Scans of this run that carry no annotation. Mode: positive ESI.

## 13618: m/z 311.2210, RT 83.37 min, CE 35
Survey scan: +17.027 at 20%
194.946 (2)
253.148 (7)
269.243 (2)
275.126 (6)
293.164 (100)

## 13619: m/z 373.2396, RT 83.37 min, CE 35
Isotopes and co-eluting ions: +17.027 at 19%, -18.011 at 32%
113.058 (3)
120.849 (3)
145.080 (6)
174.801 (6)
181.079 (3)
187.165 (4)
203.156 (4)
231.163 (3)
243.055 (3)
261.182 (9)
265.283 (9)
271.330 (6)
275.211 (3)
276.927 (3)
281.328 (10)
288.928 (3)
298.248 (4)
299.209 (3)
310.126 (4)
311.312 (4)
328.931 (4)
330.154 (3)
338.344 (4)
340.204 (3)
342.240 (3)
345.316 (3)
351.397 (3)
355.249 (100)

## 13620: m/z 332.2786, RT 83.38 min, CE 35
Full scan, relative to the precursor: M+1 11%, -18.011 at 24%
147.018 (31)
148.992 (30)
163.031 (12)
173.169 (28)
201.073 (56)
217.040 (35)
221.110 (25)
223.147 (17)
226.874 (20)
232.877 (26)
234.990 (35)
237.249 (14)
251.038 (16)
253.141 (18)
253.953 (21)
256.064 (21)
283.044 (32)
284.695 (16)
288.211 (22)
290.066 (34)
297.048 (37)
301.009 (21)
303.364 (19)
304.791 (28)
313.682 (34)
315.113 (100)
320.294 (31)
320.925 (39)

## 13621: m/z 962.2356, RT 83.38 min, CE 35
347.684 (42)
455.210 (25)
518.130 (88)
584.628 (100)
631.125 (36)
713.189 (83)
758.272 (50)

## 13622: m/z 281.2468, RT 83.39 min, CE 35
95.029 (4)
133.037 (3)
135.060 (5)
140.993 (3)
149.083 (6)
150.972 (9)
155.076 (6)
160.966 (6)
163.143 (6)
165.102 (3)
166.875 (3)
169.083 (5)
178.860 (3)
182.951 (8)
187.129 (3)
189.114 (4)
199.094 (6)
203.176 (2)
205.041 (8)
207.012 (5)
217.018 (4)
223.048 (9)
225.249 (10)
239.172 (15)
245.239 (60)
263.194 (100)
264.326 (4)
265.240 (3)

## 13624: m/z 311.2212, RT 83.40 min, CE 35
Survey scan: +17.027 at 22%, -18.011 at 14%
180.968 (4)
210.963 (5)
252.977 (6)
265.258 (4)
275.285 (20)
283.279 (3)
293.226 (100)
294.210 (4)

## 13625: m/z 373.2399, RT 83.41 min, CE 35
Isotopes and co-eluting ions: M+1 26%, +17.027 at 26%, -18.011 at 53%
117.068 (2)
160.959 (7)
172.934 (10)
183.121 (3)
195.030 (3)
197.105 (5)
211.080 (2)
224.957 (6)
242.896 (2)
259.986 (4)
261.218 (2)
263.064 (4)
265.214 (4)
279.138 (22)
281.041 (18)
283.354 (3)
288.089 (2)
309.329 (5)
311.379 (5)
313.370 (2)
314.951 (7)
339.406 (7)
355.191 (100)
363.290 (4)
364.355 (5)

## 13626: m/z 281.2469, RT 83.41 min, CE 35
109.096 (4)
118.970 (4)
125.079 (3)
147.110 (4)
149.068 (19)
161.178 (4)
163.119 (6)
167.050 (2)
169.017 (7)
175.167 (8)
183.022 (5)
185.100 (4)
189.233 (7)
196.951 (3)
199.190 (5)
203.234 (2)
205.056 (4)
207.157 (2)
211.030 (18)
215.149 (2)
221.180 (5)
225.140 (12)
237.110 (4)
239.277 (20)
245.279 (42)
250.054 (6)
263.233 (100)
264.904 (3)

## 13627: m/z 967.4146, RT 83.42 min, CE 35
272.341 (11)
378.269 (40)
863.610 (100)
877.637 (44)
883.255 (98)
921.340 (40)

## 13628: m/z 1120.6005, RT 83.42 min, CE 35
406.777 (19)
628.990 (12)
654.949 (68)
865.745 (32)
990.131 (100)
1102.312 (12)
1120.594 (16)

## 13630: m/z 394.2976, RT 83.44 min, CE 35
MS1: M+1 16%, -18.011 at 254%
118.975 (14)
159.127 (6)
178.902 (9)
182.853 (6)
186.916 (5)
203.243 (9)
215.153 (4)
225.121 (9)
227.184 (27)
255.242 (2)
257.239 (12)
271.192 (28)
288.681 (5)
297.293 (4)
298.274 (13)
341.410 (100)
350.397 (14)
353.009 (2)
357.810 (10)
359.253 (11)
363.130 (11)
364.824 (3)
367.303 (8)
376.168 (67)
377.204 (37)
379.775 (2)
385.017 (13)

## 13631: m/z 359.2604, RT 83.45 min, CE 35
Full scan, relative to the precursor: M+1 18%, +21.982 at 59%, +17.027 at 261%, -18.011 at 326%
135.050 (2)
247.282 (4)
251.230 (17)
265.264 (9)
273.278 (2)
323.327 (3)
341.272 (100)

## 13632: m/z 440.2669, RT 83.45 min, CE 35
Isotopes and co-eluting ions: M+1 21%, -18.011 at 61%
134.954 (4)
167.005 (9)
187.097 (4)
211.075 (11)
213.064 (6)
226.186 (14)
243.013 (12)
245.031 (6)
252.274 (5)
283.261 (6)
292.236 (4)
294.882 (6)
299.044 (7)
304.068 (8)
339.299 (5)
353.216 (6)
355.042 (12)
358.228 (9)
382.866 (4)
384.742 (5)
386.770 (14)
391.116 (5)
393.874 (10)
398.832 (9)
405.070 (10)
413.435 (5)
422.255 (100)
423.387 (6)

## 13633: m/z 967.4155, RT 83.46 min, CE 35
494.163 (100)
652.124 (38)
892.177 (29)
913.698 (22)
949.678 (26)

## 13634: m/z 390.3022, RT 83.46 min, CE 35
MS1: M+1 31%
140.942 (4)
199.229 (5)
277.146 (3)
324.293 (2)
341.374 (100)
347.145 (2)
355.324 (9)
359.107 (4)
360.288 (3)
373.123 (15)

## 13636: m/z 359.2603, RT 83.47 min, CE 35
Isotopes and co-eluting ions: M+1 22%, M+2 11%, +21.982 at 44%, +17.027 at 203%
179.166 (3)
201.009 (3)
265.075 (7)
341.308 (100)

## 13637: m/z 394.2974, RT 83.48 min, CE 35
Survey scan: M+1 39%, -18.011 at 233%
135.128 (4)
152.965 (10)
163.031 (4)
187.196 (7)
207.038 (16)
215.066 (11)
228.944 (17)
237.111 (26)
246.871 (25)
255.282 (18)
257.302 (5)
271.186 (23)
280.903 (18)
306.230 (7)
318.113 (7)
323.309 (20)
327.219 (12)
338.233 (23)
348.192 (4)
348.876 (21)
350.090 (35)
353.771 (13)
363.028 (3)
376.341 (100)
377.307 (22)

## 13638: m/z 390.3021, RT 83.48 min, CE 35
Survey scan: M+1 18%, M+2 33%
323.209 (2)
341.277 (100)
352.125 (2)
355.237 (4)
359.106 (12)
372.385 (6)

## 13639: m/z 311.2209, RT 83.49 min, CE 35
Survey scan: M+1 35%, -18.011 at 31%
137.122 (2)
165.030 (2)
183.195 (4)
213.208 (3)
224.968 (3)
237.091 (3)
242.959 (2)
253.281 (4)
266.921 (3)
295.195 (100)
296.038 (2)
304.282 (2)

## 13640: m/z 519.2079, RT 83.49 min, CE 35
242.889 (23)
246.941 (7)
248.311 (10)
267.319 (18)
281.223 (10)
291.015 (12)
337.885 (10)
343.146 (13)
353.358 (15)
363.245 (34)
372.995 (20)
424.467 (42)
427.381 (15)
428.195 (21)
431.241 (10)
442.382 (12)
446.927 (29)
459.371 (67)
464.140 (20)
470.372 (12)
472.075 (23)
473.543 (10)
486.955 (85)
500.761 (54)
501.501 (100)
502.229 (9)
503.202 (14)
510.301 (31)

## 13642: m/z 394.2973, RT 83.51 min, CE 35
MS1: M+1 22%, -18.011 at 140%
145.040 (7)
151.174 (3)
179.146 (3)
221.055 (11)
240.195 (6)
251.254 (7)
252.944 (8)
255.050 (11)
257.248 (7)
263.069 (20)
264.852 (2)
273.160 (27)
282.245 (17)
323.112 (5)
333.202 (5)
341.400 (100)
350.213 (20)
350.933 (18)
358.293 (8)
359.054 (16)
362.379 (14)
363.435 (32)
373.096 (6)
376.241 (88)
377.253 (61)

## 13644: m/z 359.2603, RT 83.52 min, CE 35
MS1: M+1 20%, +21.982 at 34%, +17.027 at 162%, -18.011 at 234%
177.224 (2)
205.113 (3)
247.129 (6)
251.199 (17)
262.796 (2)
265.284 (6)
341.192 (100)

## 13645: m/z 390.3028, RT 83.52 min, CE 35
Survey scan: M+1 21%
312.992 (3)
323.039 (3)
341.250 (100)
355.247 (17)
359.119 (11)
372.224 (6)

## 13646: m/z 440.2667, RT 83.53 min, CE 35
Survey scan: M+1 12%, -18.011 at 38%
187.102 (16)
195.093 (6)
222.951 (6)
277.088 (3)
347.354 (6)
353.202 (11)
356.681 (9)
387.147 (5)
399.025 (4)
403.974 (24)
404.761 (16)
408.898 (3)
416.665 (13)
422.342 (100)
425.038 (46)

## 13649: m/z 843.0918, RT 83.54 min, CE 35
296.334 (100)
504.350 (85)
739.263 (45)
770.217 (22)
796.243 (40)
823.716 (11)
824.324 (39)

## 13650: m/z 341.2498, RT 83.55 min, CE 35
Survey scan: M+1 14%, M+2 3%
293.216 (9)
311.241 (3)
323.382 (23)
324.300 (100)

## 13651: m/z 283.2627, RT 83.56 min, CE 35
94.955 (4)
100.916 (6)
108.849 (4)
115.021 (4)
129.064 (5)
136.988 (3)
145.101 (4)
149.048 (2)
150.168 (2)
151.112 (8)
151.950 (2)
163.087 (7)
168.972 (3)
175.153 (4)
176.996 (10)
184.980 (4)
199.195 (6)
201.028 (3)
208.886 (2)
213.030 (4)
225.076 (4)
237.233 (8)
239.073 (8)
247.295 (22)
263.241 (2)
265.257 (100)
266.147 (4)
273.343 (5)

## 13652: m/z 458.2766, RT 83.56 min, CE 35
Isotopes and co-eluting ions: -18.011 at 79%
135.012 (14)
201.220 (7)
215.188 (4)
218.760 (21)
246.957 (8)
269.135 (8)
287.296 (16)
295.130 (4)
297.200 (5)
302.259 (4)
307.106 (21)
315.059 (5)
319.264 (7)
367.226 (11)
377.204 (6)
387.348 (7)
388.187 (11)
391.157 (14)
409.429 (40)
412.241 (49)
417.196 (7)
421.768 (16)
422.993 (58)
427.243 (23)
429.768 (29)
440.349 (100)
441.168 (89)
449.143 (16)

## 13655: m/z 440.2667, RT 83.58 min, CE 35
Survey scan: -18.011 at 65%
161.145 (4)
201.236 (6)
219.072 (8)
223.222 (5)
225.130 (19)
230.105 (3)
231.047 (8)
253.256 (10)
275.189 (6)
277.120 (3)
299.282 (5)
314.317 (8)
357.276 (4)
364.835 (16)
366.405 (5)
373.440 (8)
380.844 (5)
383.416 (6)
386.867 (16)
394.044 (20)
395.913 (5)
397.465 (4)
399.801 (14)
404.873 (8)
412.161 (9)
416.659 (5)
421.928 (100)
422.771 (6)

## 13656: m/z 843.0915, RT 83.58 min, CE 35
285.982 (10)
415.957 (26)
423.425 (21)
440.107 (35)
450.424 (14)
466.097 (19)
482.905 (14)
495.655 (11)
551.023 (31)
641.370 (13)
661.501 (15)
714.395 (64)
748.749 (40)
796.743 (24)
798.577 (54)
806.116 (100)
807.101 (50)
824.757 (84)

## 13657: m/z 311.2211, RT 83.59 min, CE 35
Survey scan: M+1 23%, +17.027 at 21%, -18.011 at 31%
196.847 (2)
208.994 (2)
253.180 (4)
255.100 (2)
267.134 (4)
271.251 (2)
277.173 (6)
292.843 (3)
295.142 (100)
296.023 (2)

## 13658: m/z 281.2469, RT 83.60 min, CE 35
95.045 (6)
101.067 (3)
111.041 (4)
123.063 (14)
146.954 (4)
151.028 (15)
153.010 (16)
161.017 (23)
167.201 (4)
171.144 (3)
183.067 (9)
185.181 (5)
189.180 (2)
205.107 (8)
220.853 (3)
225.185 (7)
239.259 (9)
243.075 (4)
245.053 (100)
250.182 (10)
263.131 (94)

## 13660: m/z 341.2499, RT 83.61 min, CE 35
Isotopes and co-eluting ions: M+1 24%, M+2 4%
130.940 (2)
247.207 (2)
307.278 (7)
325.329 (100)

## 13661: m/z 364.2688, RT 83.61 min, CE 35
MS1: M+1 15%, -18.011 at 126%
135.161 (7)
137.035 (13)
146.911 (20)
149.934 (18)
167.013 (3)
179.213 (4)
179.922 (10)
191.040 (7)
215.191 (28)
217.194 (7)
223.269 (13)
225.140 (26)
251.263 (4)
269.968 (4)
276.995 (39)
279.068 (13)
315.037 (7)
320.211 (7)
323.225 (7)
329.022 (37)
340.294 (21)
345.980 (63)
346.910 (100)
355.251 (14)

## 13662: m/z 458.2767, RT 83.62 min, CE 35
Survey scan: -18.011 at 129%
135.977 (5)
231.107 (6)
232.992 (5)
272.210 (23)
279.219 (7)
292.245 (9)
300.082 (12)
306.897 (8)
310.986 (6)
315.046 (8)
316.243 (9)
327.289 (19)
333.654 (12)
345.175 (12)
353.303 (11)
370.298 (19)
385.330 (5)
394.979 (6)
405.321 (25)
409.262 (16)
412.088 (67)
412.786 (7)
422.186 (5)
427.243 (18)
437.053 (9)
439.251 (39)
440.051 (100)
441.065 (13)

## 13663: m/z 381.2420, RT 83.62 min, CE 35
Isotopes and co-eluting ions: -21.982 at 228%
170.153 (2)
187.181 (4)
237.174 (4)
238.269 (3)
248.941 (3)
255.060 (4)
285.321 (3)
319.259 (12)
321.364 (3)
335.118 (6)
336.086 (4)
339.988 (4)
344.237 (2)
345.122 (5)
363.221 (100)
371.942 (5)

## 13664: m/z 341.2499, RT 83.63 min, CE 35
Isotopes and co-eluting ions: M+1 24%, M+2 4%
149.039 (2)
232.156 (3)
292.948 (12)
295.767 (3)
305.832 (4)
310.970 (5)
324.304 (100)

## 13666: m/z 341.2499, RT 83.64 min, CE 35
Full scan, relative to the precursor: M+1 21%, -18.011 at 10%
135.111 (2)
231.159 (2)
247.243 (6)
305.297 (3)
323.283 (100)

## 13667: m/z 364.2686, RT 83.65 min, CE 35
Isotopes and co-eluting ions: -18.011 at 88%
115.129 (6)
127.035 (8)
135.139 (13)
138.989 (10)
168.874 (14)
174.997 (6)
192.057 (9)
197.058 (9)
223.931 (7)
235.082 (13)
236.985 (26)
246.833 (16)
249.055 (28)
265.130 (8)
268.909 (12)
275.188 (8)
277.187 (8)
294.238 (10)
297.052 (6)
305.189 (18)
307.124 (26)
322.708 (11)
327.248 (7)
327.914 (7)
329.301 (51)
345.971 (100)
347.064 (92)
355.157 (37)

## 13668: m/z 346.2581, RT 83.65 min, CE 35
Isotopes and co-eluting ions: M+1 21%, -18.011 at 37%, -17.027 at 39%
141.036 (11)
154.840 (13)
192.949 (11)
194.964 (5)
200.093 (4)
209.152 (4)
213.980 (10)
217.216 (5)
219.123 (7)
221.020 (7)
235.144 (8)
236.216 (4)
237.182 (10)
253.098 (9)
265.224 (4)
267.220 (5)
272.116 (9)
275.250 (9)
279.246 (31)
288.219 (9)
293.285 (22)
295.133 (6)
297.049 (10)
310.238 (30)
315.088 (17)
318.309 (13)
328.093 (100)
329.113 (39)

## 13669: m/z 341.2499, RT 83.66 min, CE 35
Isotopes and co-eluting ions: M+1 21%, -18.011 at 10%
307.319 (8)
325.247 (100)

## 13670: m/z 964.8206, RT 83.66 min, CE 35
768.417 (19)
828.935 (11)
865.917 (52)
888.663 (50)
910.660 (100)
941.953 (50)

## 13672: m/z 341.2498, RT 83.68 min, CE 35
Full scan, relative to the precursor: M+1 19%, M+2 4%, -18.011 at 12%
135.048 (2)
203.119 (2)
217.129 (2)
247.195 (7)
305.249 (3)
323.293 (100)

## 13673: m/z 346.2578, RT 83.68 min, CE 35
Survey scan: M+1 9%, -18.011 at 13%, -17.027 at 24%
168.978 (19)
181.163 (8)
184.970 (4)
193.146 (14)
199.251 (8)
210.970 (8)
218.965 (3)
221.234 (5)
223.170 (15)
225.080 (30)
229.003 (4)
231.988 (6)
235.108 (6)
237.108 (7)
238.927 (4)
243.093 (4)
265.174 (10)
268.852 (5)
275.153 (17)
279.292 (18)
291.126 (12)
305.064 (6)
309.734 (18)
311.317 (21)
315.202 (8)
328.071 (100)
329.116 (72)
336.785 (4)

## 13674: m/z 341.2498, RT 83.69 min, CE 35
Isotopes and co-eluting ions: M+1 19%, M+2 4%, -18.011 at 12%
307.263 (5)
325.261 (100)

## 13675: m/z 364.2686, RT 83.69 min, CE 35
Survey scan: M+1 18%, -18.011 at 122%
111.044 (5)
119.082 (7)
121.153 (5)
134.938 (9)
141.187 (17)
149.071 (14)
151.124 (6)
152.167 (10)
159.098 (8)
211.203 (11)
219.104 (11)
225.271 (14)
240.791 (6)
252.011 (12)
257.727 (15)
259.260 (5)
266.279 (8)
290.136 (15)
305.222 (19)
315.188 (8)
318.366 (9)
320.084 (17)
328.246 (43)
346.265 (100)
347.098 (13)
348.256 (21)
349.229 (4)
355.221 (10)

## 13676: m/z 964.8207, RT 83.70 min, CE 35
600.087 (25)
849.082 (67)
872.018 (14)
908.057 (16)
929.018 (100)
946.877 (72)

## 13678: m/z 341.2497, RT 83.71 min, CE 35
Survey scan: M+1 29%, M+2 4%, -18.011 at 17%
203.191 (2)
217.129 (3)
247.145 (6)
323.290 (100)

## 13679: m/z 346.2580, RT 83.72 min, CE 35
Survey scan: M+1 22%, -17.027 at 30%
150.817 (8)
153.027 (10)
156.911 (11)
166.936 (7)
168.969 (29)
176.883 (12)
183.168 (8)
187.073 (28)
192.876 (16)
202.122 (8)
213.030 (7)
219.254 (7)
234.929 (7)
241.010 (16)
249.201 (9)
251.131 (11)
255.046 (14)
268.298 (15)
269.071 (17)
279.208 (26)
284.287 (8)
293.260 (32)
297.156 (38)
301.797 (10)
310.138 (33)
310.966 (43)
327.375 (21)
329.150 (100)

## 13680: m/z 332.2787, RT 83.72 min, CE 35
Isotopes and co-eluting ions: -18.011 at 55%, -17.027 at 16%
96.996 (7)
137.008 (3)
152.006 (11)
152.887 (12)
157.004 (15)
163.102 (22)
165.130 (13)
169.092 (3)
184.802 (12)
190.963 (4)
197.139 (6)
209.117 (12)
223.157 (31)
237.142 (14)
243.030 (18)
248.195 (10)
249.118 (4)
261.265 (3)
272.996 (4)
282.827 (27)
296.035 (46)
297.339 (32)
300.761 (45)
314.150 (100)
315.004 (65)
323.316 (29)

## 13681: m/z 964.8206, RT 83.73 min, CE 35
326.926 (100)
432.986 (37)
597.203 (13)
777.661 (80)
910.814 (63)
925.705 (21)
947.146 (53)

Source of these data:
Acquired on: LTQ-FT (Thermo Fisher Scientific)
Sample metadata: blank or medium control
Study: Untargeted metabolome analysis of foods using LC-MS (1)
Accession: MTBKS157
